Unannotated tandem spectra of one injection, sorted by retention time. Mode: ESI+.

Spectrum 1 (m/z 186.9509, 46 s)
128.954:62 130.977:23 141.982:32 145.931:24 145.955:26 146.961:44 159.968:24 163.940:58 181.948:44 186.955:100

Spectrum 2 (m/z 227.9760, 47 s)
84.047:62 87.870:18 141.957:35 142.965:63 145.932:50 163.942:100 181.956:77 186.956:71 187.919:54 187.987:71

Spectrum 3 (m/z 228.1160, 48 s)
86.094:48 105.035:56 145.932:47 205.087:100 211.066:51 223.047:35 223.085:58 225.751:36

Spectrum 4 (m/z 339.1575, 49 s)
116.069:8 117.073:2 130.097:3 131.113:2 141.068:2 158.091:3 158.108:2 175.119:100 175.151:3 176.122:11

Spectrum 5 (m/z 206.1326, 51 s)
102.053:100 103.075:37 117.091:35 170.117:36 188.069:23 189.133:27

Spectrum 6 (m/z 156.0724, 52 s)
98.977:69 115.108:30 125.007:100

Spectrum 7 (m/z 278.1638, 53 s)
116.067:35 141.066:100 158.094:38 178.086:28 189.121:19 195.113:29 234.140:39 259.046:44

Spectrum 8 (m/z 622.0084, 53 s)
221.107:51 255.094:72 269.942:58 287.946:64 289.950:45 309.947:72 331.957:100 352.937:49 475.987:52 540.007:70

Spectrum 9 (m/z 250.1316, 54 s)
102.057:13 141.068:100 165.067:8 168.008:8 186.109:12 188.123:11 206.137:26 232.108:10 233.114:21 234.117:8

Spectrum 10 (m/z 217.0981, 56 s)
117.059:100 119.000:76 146.969:48 150.087:43 162.007:36 198.097:80 199.063:58 215.139:79

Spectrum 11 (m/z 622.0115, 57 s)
101.999:100 228.905:59 236.994:43 246.975:44 248.977:60 311.945:55 352.944:75 373.965:46 451.950:53 475.984:83

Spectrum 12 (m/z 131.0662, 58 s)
127.979:4 131.066:100

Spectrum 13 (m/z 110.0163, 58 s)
77.999:20 87.005:35 89.507:34 90.039:45 90.384:6 98.511:100

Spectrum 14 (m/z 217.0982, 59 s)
124.063:69 157.085:97 172.125:100

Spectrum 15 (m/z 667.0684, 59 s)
213.067:13 249.042:10 254.921:15 333.922:10 390.890:16 393.962:11 552.864:11 622.028:100 623.028:14 624.011:17

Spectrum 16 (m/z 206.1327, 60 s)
102.055:9 103.076:5 143.090:6 144.084:6 146.059:20 165.990:6 170.118:13 188.071:100 188.125:23 189.089:6

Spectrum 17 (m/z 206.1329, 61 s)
103.058:5 132.086:5 146.061:23 165.046:6 170.061:9 186.954:6 188.071:100 188.128:18 189.072:12 190.076:10

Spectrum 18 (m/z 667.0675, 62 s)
274.932:27 289.942:20 290.999:16 339.168:30 375.125:21 475.993:18 485.348:17 558.004:20 622.034:100 623.039:31

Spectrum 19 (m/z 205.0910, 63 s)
144.080:8 146.059:17 158.084:2 159.089:5 160.097:2 163.939:3 170.126:3 188.071:100 188.149:2 189.075:21

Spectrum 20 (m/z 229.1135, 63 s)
99.985:31 118.085:100 138.091:31 183.112:91 186.959:31

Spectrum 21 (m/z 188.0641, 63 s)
96.003:43 144.079:76 146.058:100 146.102:20 164.985:42

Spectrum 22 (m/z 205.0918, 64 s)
76.076:3 102.061:4 143.068:3 144.080:4 146.060:9 147.066:3 163.936:3 186.966:3 188.071:100 189.073:12

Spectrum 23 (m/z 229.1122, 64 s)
87.100:23 116.069:21 118.089:79 138.996:23 141.958:26 155.118:26 156.074:16 163.937:27 183.110:85 229.116:100

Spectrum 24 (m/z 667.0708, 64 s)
149.953:15 227.927:13 288.928:10 340.177:10 362.888:10 415.976:12 540.001:17 622.034:100 622.086:26 623.036:32

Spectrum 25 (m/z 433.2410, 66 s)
175.117:13 188.163:8 193.024:5 205.099:24 228.118:100 272.035:15 277.034:15 355.925:19 374.079:12 387.302:18

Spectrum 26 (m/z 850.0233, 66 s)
175.119:31 338.934:20 472.932:21 478.865:25 526.566:25 543.965:27 662.065:23 675.904:24 808.007:100 808.470:31

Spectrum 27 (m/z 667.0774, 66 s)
228.119:9 249.936:7 311.104:13 339.172:9 340.171:9 415.983:8 457.005:7 468.166:8 622.029:100 622.140:10

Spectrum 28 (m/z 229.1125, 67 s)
84.047:30 118.087:61 183.112:100 184.111:30 186.956:20 187.120:21 211.076:22 211.106:17 212.111:22 213.241:23

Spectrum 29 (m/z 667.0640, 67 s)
225.929:10 332.952:12 339.246:14 426.884:16 428.240:11 471.205:11 558.014:12 622.027:100 623.037:20 633.223:11

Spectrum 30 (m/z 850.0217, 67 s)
175.114:44 208.090:48 226.106:27 299.931:59 339.175:29 371.041:35 518.874:35 622.015:40 676.003:35 808.019:100

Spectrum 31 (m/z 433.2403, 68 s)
110.072:27 188.068:32 226.108:34 228.118:100 228.146:14 287.032:23 338.165:22 387.057:18

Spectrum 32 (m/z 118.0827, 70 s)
110.114:3 118.086:100

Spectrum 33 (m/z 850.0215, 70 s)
228.115:17 339.164:30 341.165:22 391.928:21 671.474:23 695.977:18 742.582:18 808.004:100 809.004:26 827.937:21

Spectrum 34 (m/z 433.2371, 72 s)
206.099:18 228.092:14 228.120:100 229.108:16 229.123:14 229.146:18 260.171:19 271.021:18 339.164:20 378.931:12

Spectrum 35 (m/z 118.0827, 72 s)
75.043:15 118.086:100

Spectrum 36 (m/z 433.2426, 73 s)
190.076:12 228.085:15 228.117:100 229.123:28 251.892:11 303.143:12 307.182:21 320.923:11 361.061:15 415.256:11

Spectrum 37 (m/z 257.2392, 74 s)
165.048:44 206.112:61 217.995:100

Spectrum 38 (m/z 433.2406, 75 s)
140.064:9 197.133:7 221.102:9 228.084:15 228.122:100 228.182:12 229.124:11 349.010:10 353.139:7 361.069:7

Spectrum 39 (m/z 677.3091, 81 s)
175.120:77 176.120:19 339.165:100 342.936:15 379.933:15 385.099:10 425.134:18 574.575:15 595.192:12 603.090:19

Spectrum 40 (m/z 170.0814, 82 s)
105.031:2 109.062:3 116.069:8 130.097:2 137.061:2 158.091:2 159.095:2 165.054:100 166.060:11 167.066:2

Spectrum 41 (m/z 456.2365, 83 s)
118.090:79 158.092:30 175.119:100 228.118:46 251.123:56 253.061:28 314.138:27 330.842:23 339.171:64 346.929:22

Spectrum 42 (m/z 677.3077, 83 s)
175.119:56 176.130:12 196.092:10 243.039:10 339.108:10 339.166:100 339.209:12 341.174:9 387.169:15 630.282:11

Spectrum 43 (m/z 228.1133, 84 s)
105.936:57 118.085:40 141.049:31 157.973:48 159.973:62 165.052:26 175.119:51 183.109:100 211.096:41

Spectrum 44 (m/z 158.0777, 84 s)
97.968:54 111.967:64 114.089:100 114.111:59

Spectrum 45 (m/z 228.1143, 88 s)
84.044:37 116.073:35 145.934:29 146.056:11 169.010:36 183.114:100 204.963:59

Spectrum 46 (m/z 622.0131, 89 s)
108.844:53 167.932:56 249.899:54 267.941:52 329.956:81 331.954:74 393.971:100 455.986:87 478.012:71 540.004:67

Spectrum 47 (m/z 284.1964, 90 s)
88.035:50 154.056:47 228.125:31 239.155:100 240.266:28 247.240:25 264.051:20

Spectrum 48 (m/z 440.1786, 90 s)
140.066:12 176.165:12 187.109:17 226.107:34 228.120:100 229.123:7 268.149:14 280.959:9 283.098:11

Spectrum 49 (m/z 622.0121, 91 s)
219.086:47 228.127:45 331.958:81 351.957:100 355.001:49 415.981:45 477.987:51 540.002:51 542.552:56 558.027:53

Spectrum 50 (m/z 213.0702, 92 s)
120.869:4 121.029:100 121.051:9 121.985:5 122.014:5 166.003:10 195.061:8 213.074:10

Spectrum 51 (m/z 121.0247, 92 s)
99.530:18 121.027:100

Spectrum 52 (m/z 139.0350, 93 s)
95.048:26 96.050:6 121.026:12 139.039:100

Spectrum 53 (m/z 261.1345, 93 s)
132.101:24 164.931:12 188.168:10 207.099:9 220.872:12 243.133:18 244.120:19 261.133:100

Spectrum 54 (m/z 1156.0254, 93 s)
235.058:74 449.937:16 923.076:14 943.983:100 944.147:22 945.404:17 946.023:13 949.049:13 985.059:14 991.802:14

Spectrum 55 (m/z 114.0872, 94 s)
96.081:100

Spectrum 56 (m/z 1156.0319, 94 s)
235.060:67 301.127:8 310.975:10 649.734:10 793.668:9 837.397:12 937.797:13 943.995:100 945.026:21 1131.982:10

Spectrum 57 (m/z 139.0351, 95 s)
95.049:100 105.045:4 113.961:5 121.028:71 122.029:4

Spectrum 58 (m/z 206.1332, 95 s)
97.968:13 179.039:14 187.094:13 188.122:9 206.134:100

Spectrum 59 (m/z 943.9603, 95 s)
228.120:50 529.057:57 541.097:100 582.705:60 604.046:57 609.878:81 792.676:89 843.225:52 860.891:70 910.760:56

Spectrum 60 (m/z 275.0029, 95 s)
131.051:26 139.043:100 159.089:27 194.997:20 228.978:51 232.992:20 233.989:62 251.991:49 257.203:23 273.069:23

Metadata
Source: Homo sapiens
Instrument: maXis
Preparation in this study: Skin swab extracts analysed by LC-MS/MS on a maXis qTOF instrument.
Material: skin swab extract
Study: skin swabs
